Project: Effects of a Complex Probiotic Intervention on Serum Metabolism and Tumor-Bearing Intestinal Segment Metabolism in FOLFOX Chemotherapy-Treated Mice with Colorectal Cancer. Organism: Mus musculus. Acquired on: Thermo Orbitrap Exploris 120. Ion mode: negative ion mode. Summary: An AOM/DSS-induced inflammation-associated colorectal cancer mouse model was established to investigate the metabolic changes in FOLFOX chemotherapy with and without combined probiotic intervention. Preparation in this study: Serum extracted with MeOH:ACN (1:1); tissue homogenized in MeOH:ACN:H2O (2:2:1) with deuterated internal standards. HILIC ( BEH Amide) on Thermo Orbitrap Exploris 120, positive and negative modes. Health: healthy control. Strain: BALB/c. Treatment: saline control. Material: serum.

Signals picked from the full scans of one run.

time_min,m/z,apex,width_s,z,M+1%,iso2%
3.37,689.472,4.4e5,3,-,-,-
3.37,951.427,4.3e5,3,2,113,-
3.37,1115.431,4.1e5,3,-,-,-
3.37,553.011,3.2e5,8,-,-,-
3.37,724.982,2.9e5,3,-,-,-
3.38,688.970,1.8e6,3,-,-,-
3.38,815.940,1.7e6,3,-,-,-
3.38,662.059,1.6e6,2,-,-,-
3.38,606.968,1.6e6,4,-,-,-
3.38,856.941,1.3e6,3,2,72,-
3.38,950.924,1.3e6,3,1,38,-
3.38,545.970,1.2e6,5,-,-,-
3.38,774.938,1.2e6,3,-,-,-
3.38,884.953,1.1e6,4,-,-,-
3.38,966.955,1.1e6,3,-,-,-
3.38,639.954,9.8e5,5,-,-,-
3.38,565.967,9.5e5,5,-,-,-
3.38,991.925,9.1e5,3,-,-,-
3.38,868.922,8.8e5,4,1,30,-
3.38,741.952,7.7e5,3,-,-,-
3.38,802.950,6.8e5,5,-,-,-
3.38,553.985,6.6e5,5,-,-,-
3.38,816.442,6.6e5,3,-,-,-
3.38,909.921,6.4e5,3,-,-,-
3.38,595.490,5.8e5,7,-,-,-
3.38,636.490,5.4e5,3,-,-,-
3.38,1056.889,5.1e5,2,-,-,-
3.38,681.457,4.8e5,4,2,121,-
3.38,648.471,4.4e5,4,-,-,-
3.38,775.440,4.2e5,3,-,-,-
3.38,607.470,4.2e5,4,-,-,-
3.38,827.920,4.0e5,3,-,-,-
3.38,463.010,3.5e5,5,-,-,-
3.38,835.936,3.5e5,4,-,-,-
3.38,141.036,3.4e5,2,-,-,-
3.38,640.455,2.9e5,3,-,-,-
3.38,71.014,2.2e5,5,-,-,-
3.39,532.981,1.7e6,7,-,-,-
3.39,252.045,1.0e6,3,-,-,-
3.39,179.055,6.4e5,4,-,-,-
3.39,173.017,6.2e5,2,-,-,-
3.39,604.018,6.1e5,3,-,-,-
3.39,733.937,6.1e5,5,2,58,-
3.39,538.046,4.3e5,3,-,-,-
3.39,720.948,3.5e5,6,-,-,-
3.39,374.041,3.5e5,3,-,-,-
3.39,522.015,3.4e5,3,-,-,-
3.39,794.934,3.0e5,3,-,-,-
3.39,921.904,2.2e5,3,-,-,-
3.41,294.067,1.6e6,3,-,-,-
3.41,646.039,1.2e6,3,-,-,-
3.41,480.055,1.1e6,2,-,-,-
3.41,598.953,1.1e6,6,-,-,-
3.41,622.078,1.0e6,3,-,-,-
3.41,728.042,9.9e5,3,-,-,-
3.41,398.052,9.2e5,3,-,-,-
3.41,316.049,9.0e5,3,-,-,-
3.41,564.037,8.1e5,3,-,-,-
3.41,562.058,7.7e5,2,-,-,-
3.41,101.024,6.2e5,10,-,-,-
3.41,704.081,5.7e5,3,-,-,-
3.41,119.016,5.3e5,3,-,-,-
3.41,263.096,4.8e5,3,-,-,-
3.41,668.021,4.3e5,3,-,-,-
3.41,659.949,4.2e5,5,2,64,-
3.41,651.934,2.8e5,4,-,-,-
3.41,504.969,2.5e5,5,-,-,-
3.41,112.051,2.2e5,7,-,-,-
3.41,644.010,1.6e5,3,-,-,-
3.42,234.046,9.5e5,3,-,-,-
3.42,152.043,7.9e5,3,-,-,-
3.42,692.936,4.6e5,5,-,-,-
3.42,557.951,3.5e5,4,-,-,-
3.42,974.886,1.5e5,3,-,-,-
3.42,880.903,1.5e5,3,-,-,-
3.42,122.022,1.5e5,5,-,-,-
3.42,908.914,1.4e5,3,-,-,-
3.42,129.019,1.1e5,3,-,-,-
3.42,195.050,1.0e5,6,-,-,-
3.43,450.978,1.4e6,7,-,-,-
3.43,172.957,1.4e6,3,-,-,-
3.43,704.916,4.2e5,5,1,14,-
3.43,232.924,3.6e5,2,-,-,-
3.43,196.993,3.3e5,3,-,-,-
3.43,638.945,2.9e5,7,-,-,-
3.43,671.931,2.4e5,5,-,-,-
3.43,577.946,2.2e5,5,-,-,-
3.43,94.980,2.2e5,3,-,-,-
3.43,745.917,2.1e5,5,-,-,-
3.43,630.929,2.0e5,6,-,-,-
3.43,892.882,2.0e5,4,-,-,-
3.43,235.953,1.9e5,2,-,-,-
3.43,75.008,1.7e5,2,-,-,-
3.43,765.915,1.6e5,4,-,-,-
3.43,798.900,1.5e5,3,-,-,-
3.43,724.914,1.5e5,7,-,-,-
3.43,524.966,1.4e5,4,-,-,-
3.43,154.947,1.4e5,2,-,-,-
3.43,232.978,1.4e5,2,-,-,-
3.43,528.931,1.3e5,5,-,-,-
3.43,115.003,1.0e5,3,-,-,-
3.43,162.048,8.9e4,9,-,-,-
3.43,447.033,8.5e4,2,-,-,-
3.43,283.067,6.4e4,4,-,-,-
3.44,368.975,8.5e5,7,-,-,-
3.44,286.973,5.1e5,7,-,-,-
3.44,516.950,4.3e5,7,-,-,-
3.44,101.980,2.3e5,5,-,-,-
3.44,201.025,2.1e5,14,-,-,-
3.44,610.933,2.0e5,6,-,-,-
3.44,112.985,1.8e5,5,-,-,-
3.44,810.881,1.7e5,5,-,-,-
3.44,299.005,1.6e5,7,-,-,-
3.44,683.911,1.3e5,5,-,-,-
3.44,642.910,1.3e5,6,-,-,-
3.44,757.898,1.3e5,5,-,-,-
3.44,736.893,1.1e5,5,-,-,-
3.44,182.988,1.1e5,8,-,-,-
3.44,916.845,9.4e4,6,-,-,-
3.44,777.896,9.3e4,7,-,-,-
3.44,687.877,7.3e4,5,-,-,-
3.44,830.878,6.9e4,4,-,-,-
3.44,218.006,6.4e4,10,-,-,-
3.45,434.947,3.4e5,6,-,-,-
3.45,146.082,3.3e5,3,-,-,-
3.45,622.914,2.6e5,8,-,-,-
3.45,219.175,1.7e5,14,-,-,-
3.45,569.932,1.5e5,5,-,-,-
3.45,663.915,1.5e5,6,-,-,-
3.45,728.877,1.4e5,6,-,-,-
3.45,474.939,1.4e5,5,-,-,-
3.45,392.937,1.2e5,6,-,-,-
3.45,589.928,1.2e5,7,-,-,-
3.45,904.863,1.1e5,3,-,-,-
3.45,769.879,1.0e5,6,-,-,-
3.45,654.890,9.7e4,3,-,-,-
3.45,781.861,7.7e4,6,-,-,-
3.45,593.893,7.6e4,2,-,-,-
3.45,114.056,7.5e4,9,-,-,-
3.45,365.030,5.6e4,3,-,-,-
3.45,883.860,5.2e4,3,-,-,-
3.45,981.806,5.0e4,6,-,-,-
3.45,940.805,4.7e4,6,-,-,-
3.45,1005.769,4.6e4,3,-,-,-
3.45,776.800,4.0e4,3,-,-,-
3.46,220.118,7.1e5,3,-,-,-
3.46,253.216,2.9e5,15,-,-,-
3.46,352.944,2.4e5,7,-,-,-
3.46,556.942,1.7e5,6,-,-,-
3.46,540.911,1.5e5,5,-,-,-
3.46,270.941,1.5e5,6,-,-,-
3.46,123.902,1.4e5,9,-,-,-
3.46,716.897,1.3e5,6,-,-,-
3.46,834.841,1.2e5,5,-,-,-
3.46,634.894,7.0e4,7,-,-,-
3.46,310.934,6.9e4,5,-,-,-
3.46,822.861,6.4e4,5,-,-,-
3.46,164.977,6.3e4,6,-,-,-
3.46,125.899,5.6e4,9,-,-,-
3.46,676.398,4.5e4,5,-,-,-
3.46,717.399,4.3e4,5,-,-,-
3.46,498.901,3.9e4,3,-,-,-
3.46,157.123,3.5e4,4,-,-,-
3.47,204.970,3.1e5,7,-,-,-
3.47,581.912,1.0e5,5,-,-,-
3.47,277.216,7.6e4,14,-,-,-
3.47,846.823,7.0e4,3,-,-,-
3.47,262.954,5.9e4,8,-,-,-
3.47,740.859,5.4e4,3,-,-,-
3.47,858.803,5.2e4,5,-,-,-
3.47,458.908,5.1e4,4,-,-,-
3.47,887.826,4.4e4,8,-,-,-
3.47,666.871,4.3e4,3,-,-,-
3.47,507.925,4.0e4,3,-,-,-
3.47,171.102,3.5e4,9,-,-,-
3.47,760.856,3.3e4,4,-,-,-
3.47,228.931,3.2e4,4,-,-,-
3.47,437.289,3.1e4,8,-,-,-
3.48,695.892,8.9e4,5,-,-,-
3.48,216.087,7.8e4,2,-,-,-
3.48,646.875,7.5e4,6,-,-,-
3.48,899.804,6.2e4,4,-,-,-
3.48,793.840,5.7e4,5,-,-,-
3.48,707.872,5.3e4,6,-,-,-
3.48,969.827,4.1e4,5,-,-,-
3.48,321.146,4.1e4,10,-,-,-
3.48,126.904,3.8e4,9,-,-,-
3.48,285.270,3.8e4,5,-,-,-
3.48,517.452,2.8e4,4,-,-,-
3.48,134.047,2.6e4,8,-,-,-
3.48,195.905,2.3e4,13,-,-,-
3.48,145.970,2.1e4,8,-,-,-
3.49,131.034,1.0e5,9,-,-,-
3.49,337.094,4.9e4,3,-,-,-
3.49,376.905,3.7e4,5,-,-,-
3.51,283.255,4.6e4,8,-,-,-
3.52,286.059,1.2e6,2,-,-,-
3.52,99.006,9.1e5,5,-,-,-
3.52,239.076,3.2e5,4,-,-,-
3.52,368.062,2.7e5,2,-,-,-
